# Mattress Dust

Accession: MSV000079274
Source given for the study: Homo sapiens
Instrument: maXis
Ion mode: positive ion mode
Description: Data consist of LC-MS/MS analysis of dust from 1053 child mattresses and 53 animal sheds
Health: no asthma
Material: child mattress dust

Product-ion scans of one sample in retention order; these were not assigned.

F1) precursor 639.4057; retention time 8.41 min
m/e | 553.2836 | 639.4055
relative abundance | 5 | 100

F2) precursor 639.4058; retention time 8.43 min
m/e | 639.4048
relative abundance | 100

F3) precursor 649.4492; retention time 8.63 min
m/e | 649.1732 | 649.4501
relative abundance | 2 | 100

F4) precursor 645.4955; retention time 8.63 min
m/e | 133.0866 | 134.0888 | 169.1963 | 177.1095 | 221.1412 | 257.2471 | 301.2663 | 627.4576 | 645.4961
relative abundance | 100 | 41 | 52 | 89 | 39 | 41 | 46 | 65 | 40

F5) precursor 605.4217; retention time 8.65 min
m/e | 605.4213
relative abundance | 100

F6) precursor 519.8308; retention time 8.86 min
m/e | 133.0842 | 160.9732 | 162.9891 | 333.1865 | 359.1955 | 517.3713 | 519.8277
relative abundance | 11 | 12 | 16 | 12 | 14 | 17 | 100

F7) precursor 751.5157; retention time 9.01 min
m/e | 751.5153
relative abundance | 100

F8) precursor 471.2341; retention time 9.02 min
m/e | 142.9389 | 391.2758 | 392.2731 | 471.2329
relative abundance | 22 | 6 | 5 | 100

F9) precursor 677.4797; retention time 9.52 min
m/e | 677.4796
relative abundance | 100

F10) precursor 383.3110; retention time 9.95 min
m/e | 338.3720 | 350.3718 | 368.3864 | 383.3091
relative abundance | 5 | 5 | 11 | 100

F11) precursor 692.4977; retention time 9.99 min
m/e | 691.4943 | 692.4991
relative abundance | 100 | 45

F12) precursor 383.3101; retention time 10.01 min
m/e | 324.3532 | 338.3751 | 350.3744 | 368.3843 | 383.3098
relative abundance | 10 | 23 | 8 | 45 | 100

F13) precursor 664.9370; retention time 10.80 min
m/e | 133.0874 | 144.0765 | 177.1114 | 377.2149 | 664.9373
relative abundance | 9 | 11 | 6 | 6 | 100

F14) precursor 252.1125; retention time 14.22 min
m/e | 132.0801 | 133.0870 | 134.0953 | 144.0802 | 145.0872 | 146.0945 | 147.1020 | 158.0945 | 159.1017 | 160.1108 | 176.1417 | 177.1442 | 184.0495 | 252.1124
relative abundance | 7 | 13 | 23 | 5 | 9 | 20 | 6 | 7 | 6 | 19 | 100 | 11 | 7 | 67
